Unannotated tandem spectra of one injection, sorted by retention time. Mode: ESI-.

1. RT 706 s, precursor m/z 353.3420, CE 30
++ (5-20%): 73.4358	115.4316	116.3925	212.1944
++++ (50-100%): 353.3452

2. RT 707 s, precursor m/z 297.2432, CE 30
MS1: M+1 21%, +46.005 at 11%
+ (0-5%): 228.2807
++++ (50-100%): 297.2426

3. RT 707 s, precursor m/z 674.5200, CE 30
++++ (50-100%): 93.4843	330.6016	486.9744	549.7997

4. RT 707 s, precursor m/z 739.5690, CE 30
++ (5-20%): 174.7946
+++ (20-50%): 119.0110	242.2229	289.2189	304.2362	416.7544	575.4032	719.3468
++++ (50-100%): 241.2180	288.2931	289.2967	290.2996

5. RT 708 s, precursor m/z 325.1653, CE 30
+++ (20-50%): 325.3140	414.8817
++++ (50-100%): 325.1645	325.2377

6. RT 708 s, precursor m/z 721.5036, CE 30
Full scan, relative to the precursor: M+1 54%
++++ (50-100%): 137.9498	169.1297	184.8128	679.5093

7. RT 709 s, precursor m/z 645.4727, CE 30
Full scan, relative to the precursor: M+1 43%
++++ (50-100%): 258.2907	484.1991	542.4739

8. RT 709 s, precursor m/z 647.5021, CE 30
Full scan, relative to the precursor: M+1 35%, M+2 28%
++++ (50-100%): 72.5464	77.2133	145.3085	165.4487	178.8081	528.2456

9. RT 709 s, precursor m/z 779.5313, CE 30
+ (0-5%): 144.1541
++ (5-20%): 168.0432	224.0699	269.2508	278.2218	305.2509	520.3378
+++ (20-50%): 295.2639	303.2332
++++ (50-100%): 277.2172

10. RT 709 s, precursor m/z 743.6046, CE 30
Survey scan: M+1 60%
+++ (20-50%): 168.9680	284.8728
++++ (50-100%): 145.0502	196.8476	279.2326	280.2351

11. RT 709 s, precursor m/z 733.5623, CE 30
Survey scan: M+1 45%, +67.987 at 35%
++ (5-20%): 89.6125	139.5792
++++ (50-100%): 121.0293

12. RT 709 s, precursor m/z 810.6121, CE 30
+ (0-5%): 168.0429	736.5746
++ (5-20%): 466.2937
+++ (20-50%): 241.2172	287.2861	737.5836
++++ (50-100%): 288.2924

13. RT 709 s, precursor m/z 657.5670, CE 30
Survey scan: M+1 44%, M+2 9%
++++ (50-100%): 88.0393	115.9920	303.8777	486.7466

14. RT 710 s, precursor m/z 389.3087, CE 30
++ (5-20%): 72.8809	74.8283	90.6636	151.6820	157.7595	213.8113
++++ (50-100%): 59.0138

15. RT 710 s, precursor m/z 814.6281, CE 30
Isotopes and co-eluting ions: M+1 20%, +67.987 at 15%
++ (5-20%): 243.2247	291.3037	738.5881	739.5947
+++ (20-50%): 241.2181	242.2218	740.5929
++++ (50-100%): 288.2928	289.2965	290.2982

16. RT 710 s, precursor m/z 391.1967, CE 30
+++ (20-50%): 50.1693	69.3473	97.0663	115.2793	120.2081	153.5771	197.4986
++++ (50-100%): 59.0135

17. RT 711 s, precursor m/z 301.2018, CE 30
+++ (20-50%): 87.0090	99.0446
++++ (50-100%): 59.0139	301.2042

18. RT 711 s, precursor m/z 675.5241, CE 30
++++ (50-100%): 110.5433	139.4822	165.8260

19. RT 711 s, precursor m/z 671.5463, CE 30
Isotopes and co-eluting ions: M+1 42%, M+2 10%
++++ (50-100%): 214.8293	255.7162	399.6295	411.3614

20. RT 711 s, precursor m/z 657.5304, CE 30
++++ (50-100%): 70.7970	152.5632	352.3124

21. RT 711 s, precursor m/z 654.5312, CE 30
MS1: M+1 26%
++++ (50-100%): 213.2642	330.2493

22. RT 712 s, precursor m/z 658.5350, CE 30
++++ (50-100%): 117.6345	163.4974	187.6126	408.6502

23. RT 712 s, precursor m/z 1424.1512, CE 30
++++ (50-100%): 265.9280	288.2929	378.6839	738.5873

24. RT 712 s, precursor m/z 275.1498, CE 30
+++ (20-50%): 52.3155	56.5174	59.0139	87.0088	136.5188
++++ (50-100%): 275.1526

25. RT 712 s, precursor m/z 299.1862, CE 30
+++ (20-50%): 68.0143	87.0086	228.8403
++++ (50-100%): 59.0139	299.1882

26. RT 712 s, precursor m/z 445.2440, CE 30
+++ (20-50%): 158.0305	282.0486	343.6572
++++ (50-100%): 59.0139

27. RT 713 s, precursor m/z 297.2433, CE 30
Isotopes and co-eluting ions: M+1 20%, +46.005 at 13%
+ (0-5%): 167.8141
++++ (50-100%): 297.2434

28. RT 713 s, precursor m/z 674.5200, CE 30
++++ (50-100%): 104.7537	135.0555	135.4700

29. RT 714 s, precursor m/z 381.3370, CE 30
++ (5-20%): 89.7045	328.2697
+++ (20-50%): 255.2887
++++ (50-100%): 381.3412

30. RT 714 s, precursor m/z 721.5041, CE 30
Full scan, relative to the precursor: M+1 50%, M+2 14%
+++ (20-50%): 97.0664	129.0221	219.1679
++++ (50-100%): 199.7840	277.2180	301.2186	303.2362

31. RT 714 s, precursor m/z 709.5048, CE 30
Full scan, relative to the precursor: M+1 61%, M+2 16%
++++ (50-100%): 83.9983	85.0379	345.4208

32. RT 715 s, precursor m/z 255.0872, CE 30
++++ (50-100%): 52.9014

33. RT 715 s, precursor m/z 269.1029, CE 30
++++ (50-100%): 246.8432

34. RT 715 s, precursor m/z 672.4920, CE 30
++++ (50-100%): 98.4258	136.6815	164.7368	225.8325	304.5949

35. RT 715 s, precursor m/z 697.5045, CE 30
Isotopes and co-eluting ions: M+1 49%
++++ (50-100%): 85.9080	126.6139	133.1158	261.5476

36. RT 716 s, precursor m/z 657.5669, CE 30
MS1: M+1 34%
++++ (50-100%): 75.7906	129.5420	148.3083	372.8500

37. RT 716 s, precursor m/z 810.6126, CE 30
+ (0-5%): 168.0437
++ (5-20%): 466.2932	736.5742
+++ (20-50%): 241.2174	287.2863	737.5844
++++ (50-100%): 288.2925

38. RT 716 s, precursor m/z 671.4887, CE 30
++++ (50-100%): 76.0721	228.0080	324.1338	326.0886	344.9582	412.8974

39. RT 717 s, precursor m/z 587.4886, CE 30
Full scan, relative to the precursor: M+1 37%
++++ (50-100%): 65.7777	67.5744	76.3785	92.8390	105.3799	155.2567	165.3500	238.9301	293.7549	467.3883

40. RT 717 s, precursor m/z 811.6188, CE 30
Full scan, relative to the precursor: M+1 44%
+ (0-5%): 289.2960	466.2939
+++ (20-50%): 241.2172	737.5830
++++ (50-100%): 288.2925

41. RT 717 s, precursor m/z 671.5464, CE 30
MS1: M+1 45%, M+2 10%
++++ (50-100%): 84.5872	86.1979	122.3129	133.4311	158.5061	265.3823

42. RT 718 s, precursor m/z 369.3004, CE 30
++++ (50-100%): 59.0138	241.1249	343.4062

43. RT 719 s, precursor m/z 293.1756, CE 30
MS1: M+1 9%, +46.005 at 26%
+++ (20-50%): 74.9940	106.9330	231.7933	273.7835
++++ (50-100%): 193.1601	249.1860	293.1786

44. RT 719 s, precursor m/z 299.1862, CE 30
+++ (20-50%): 57.0346	113.0612	203.0772	236.1689
++++ (50-100%): 59.0138	87.0088	299.1892

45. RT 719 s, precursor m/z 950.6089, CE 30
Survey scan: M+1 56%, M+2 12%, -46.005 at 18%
++ (5-20%): 179.1834	305.2480	386.3063
++++ (50-100%): 141.0167

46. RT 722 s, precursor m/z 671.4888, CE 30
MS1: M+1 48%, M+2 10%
++++ (50-100%): 71.0351	94.0622	245.0832	546.7665

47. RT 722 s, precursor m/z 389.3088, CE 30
++ (5-20%): 79.0613	101.1362	166.8632
++++ (50-100%): 59.0138

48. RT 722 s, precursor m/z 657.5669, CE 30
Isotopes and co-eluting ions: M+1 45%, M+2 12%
++++ (50-100%): 101.0529	106.0438	110.8708	124.0958	305.3351

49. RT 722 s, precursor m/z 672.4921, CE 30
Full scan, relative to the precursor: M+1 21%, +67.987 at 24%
++++ (50-100%): 71.0019	181.6986	186.6756	207.0044	449.6145

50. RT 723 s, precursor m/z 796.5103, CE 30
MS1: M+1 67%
++ (5-20%): 98.9981	174.8659	206.8895	283.2594	455.0919	652.1580
+++ (20-50%): 255.2346	281.2495	282.2539	307.2571	714.5090
++++ (50-100%): 279.2332	305.2495	306.2526

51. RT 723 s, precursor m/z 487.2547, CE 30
+++ (20-50%): 60.4662	110.9727	111.3487	218.6363	290.6113
++++ (50-100%): 59.0139

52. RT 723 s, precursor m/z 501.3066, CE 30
+++ (20-50%): 91.9278	113.0627	300.8546
++++ (50-100%): 59.0138

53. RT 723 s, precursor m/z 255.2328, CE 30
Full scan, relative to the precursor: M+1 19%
+ (0-5%): 113.0607
++++ (50-100%): 255.2324

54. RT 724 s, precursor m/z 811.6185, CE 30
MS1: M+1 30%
++ (5-20%): 133.0199	288.3305	488.1401	490.8061
+++ (20-50%): 241.2182	737.5789
++++ (50-100%): 288.2929

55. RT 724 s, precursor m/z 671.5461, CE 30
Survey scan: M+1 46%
++++ (50-100%): 121.1693	176.2234	249.4289

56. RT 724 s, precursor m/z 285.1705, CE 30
++++ (50-100%): 59.0140	285.1731

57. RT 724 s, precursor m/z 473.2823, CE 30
++ (5-20%): 85.0868	320.0133
+++ (20-50%): 59.0139
++++ (50-100%): 473.2826

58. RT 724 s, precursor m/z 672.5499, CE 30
++++ (50-100%): 70.9632	344.8377	393.4425	663.3706

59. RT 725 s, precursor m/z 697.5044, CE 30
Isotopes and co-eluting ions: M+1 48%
++++ (50-100%): 96.8886	115.1068	241.9960	271.8234	314.3774	582.9218

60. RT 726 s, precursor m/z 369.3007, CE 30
+++ (20-50%): 59.0139	156.0734	159.7964	218.1946	324.2529
++++ (50-100%): 369.2987

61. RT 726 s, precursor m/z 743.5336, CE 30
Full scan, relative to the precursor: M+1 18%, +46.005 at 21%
+ (0-5%): 146.9755	487.0425	585.7492
++ (5-20%): 140.0119	284.2551	743.5358
+++ (20-50%): 268.2365	282.2495	283.2541
++++ (50-100%): 267.2324	279.2325	280.2363	281.2410

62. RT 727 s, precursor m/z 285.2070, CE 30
+++ (20-50%): 267.1967
++++ (50-100%): 59.0139	285.2089

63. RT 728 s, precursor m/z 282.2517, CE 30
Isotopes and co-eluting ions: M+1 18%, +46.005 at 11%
++ (5-20%): 147.9216	178.8278	272.8161
++++ (50-100%): 282.2516

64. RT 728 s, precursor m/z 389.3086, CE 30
++ (5-20%): 72.1446	81.8230	95.0502	95.6613	323.7559
++++ (50-100%): 59.0138

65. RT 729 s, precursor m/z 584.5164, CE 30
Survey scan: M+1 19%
++ (5-20%): 99.9433	190.8195
+++ (20-50%): 154.1890
++++ (50-100%): 61.9882

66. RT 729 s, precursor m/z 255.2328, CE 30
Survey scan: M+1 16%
+ (0-5%): 87.0085
++++ (50-100%): 255.2323

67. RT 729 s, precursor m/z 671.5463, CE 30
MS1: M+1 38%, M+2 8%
++++ (50-100%): 73.1708	82.9705	107.6584	124.7175	151.7609	193.4048	458.4858

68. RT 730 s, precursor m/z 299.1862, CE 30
+++ (20-50%): 55.0044	101.9492	217.0014
++++ (50-100%): 59.0139	299.1884

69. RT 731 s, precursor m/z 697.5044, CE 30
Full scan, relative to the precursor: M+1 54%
++++ (50-100%): 117.0162	149.0767	175.4014

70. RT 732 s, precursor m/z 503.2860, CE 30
+++ (20-50%): 105.0295	396.9097	428.1486
++++ (50-100%): 59.0139	113.0604

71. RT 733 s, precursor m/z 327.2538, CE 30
+++ (20-50%): 113.0614	269.1771	309.2462
++++ (50-100%): 59.0138	327.2571

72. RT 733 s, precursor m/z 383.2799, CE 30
++++ (50-100%): 67.9754	105.0146	379.9413	383.2777

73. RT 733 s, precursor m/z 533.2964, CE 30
+++ (20-50%): 88.0301	97.0663	232.0786	337.3577
++++ (50-100%): 59.0138	99.0452

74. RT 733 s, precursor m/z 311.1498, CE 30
++++ (50-100%): 223.2070

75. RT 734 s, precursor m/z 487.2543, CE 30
+++ (20-50%): 88.0581	114.1782	116.0018
++++ (50-100%): 59.0138

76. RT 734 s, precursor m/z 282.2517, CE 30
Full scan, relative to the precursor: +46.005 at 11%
++ (5-20%): 83.0505	99.0457	270.9360
++++ (50-100%): 282.2521

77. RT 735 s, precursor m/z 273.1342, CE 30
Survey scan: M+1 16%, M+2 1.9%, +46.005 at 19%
++ (5-20%): 57.0347	73.0297	110.8640	140.9520
++++ (50-100%): 59.0138	87.0090	213.0771	273.1361

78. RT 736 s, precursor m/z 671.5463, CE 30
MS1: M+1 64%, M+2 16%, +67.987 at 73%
++++ (50-100%): 84.6114	109.1778	113.4729	445.2230

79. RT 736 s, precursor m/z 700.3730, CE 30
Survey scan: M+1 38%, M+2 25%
++ (5-20%): 81.1719	135.2836
++++ (50-100%): 359.1844

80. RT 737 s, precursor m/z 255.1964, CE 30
+ (0-5%): 206.1281
++++ (50-100%): 255.1969

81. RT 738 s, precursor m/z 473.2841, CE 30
++ (5-20%): 126.1346	143.0726	259.9659	264.8813
+++ (20-50%): 59.0138
++++ (50-100%): 473.2821

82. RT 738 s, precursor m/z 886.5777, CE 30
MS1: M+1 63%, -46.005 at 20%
+++ (20-50%): 95.1520	105.8692	130.1859	143.5693	150.6935	168.5051	203.9079
++++ (50-100%): 141.0170

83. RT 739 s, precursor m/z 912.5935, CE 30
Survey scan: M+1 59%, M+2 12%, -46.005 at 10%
+ (0-5%): 267.2334	281.2495
++++ (50-100%): 141.0168

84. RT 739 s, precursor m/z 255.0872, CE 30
++++ (50-100%): 185.2354

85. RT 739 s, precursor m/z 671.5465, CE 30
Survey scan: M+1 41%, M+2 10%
++++ (50-100%): 95.4229	146.9970	148.3273	463.9680

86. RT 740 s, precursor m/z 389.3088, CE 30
++ (5-20%): 61.3162	71.8366	72.4983	72.6147	87.0087	137.6418	175.6857
++++ (50-100%): 59.0138

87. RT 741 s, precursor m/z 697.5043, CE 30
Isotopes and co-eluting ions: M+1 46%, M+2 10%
++++ (50-100%): 74.3561	78.5314	93.8599	98.5082	448.1299	619.0322

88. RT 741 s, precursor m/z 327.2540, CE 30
++ (5-20%): 314.3106
+++ (20-50%): 57.0345	113.0600
++++ (50-100%): 59.0138	327.2561

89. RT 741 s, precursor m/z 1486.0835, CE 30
+ (0-5%): 267.2702	464.2788
++ (5-20%): 714.5067	715.5150
+++ (20-50%): 268.2360
++++ (50-100%): 267.2328

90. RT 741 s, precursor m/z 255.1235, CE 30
++++ (50-100%): 193.1216	255.1244

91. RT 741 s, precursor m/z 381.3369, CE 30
++ (5-20%): 71.9980	95.0834	337.2597	339.2920	349.9890
++++ (50-100%): 381.3401

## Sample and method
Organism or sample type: Caenorhabditis elegans
MS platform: Thermo Orbitrap ID-X Tribrid
Study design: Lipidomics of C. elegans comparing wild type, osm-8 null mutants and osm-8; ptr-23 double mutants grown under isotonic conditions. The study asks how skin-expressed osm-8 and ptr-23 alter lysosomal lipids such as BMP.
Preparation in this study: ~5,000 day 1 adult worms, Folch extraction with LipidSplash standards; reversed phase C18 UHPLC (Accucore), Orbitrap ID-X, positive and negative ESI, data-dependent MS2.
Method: negative mode lipidomics, C18
Genotype: wild type
Material: whole worms (day 1 adults)
Medium: NGM plates with OP50, 51 mM NaCl
Time: day 1 adult
Study: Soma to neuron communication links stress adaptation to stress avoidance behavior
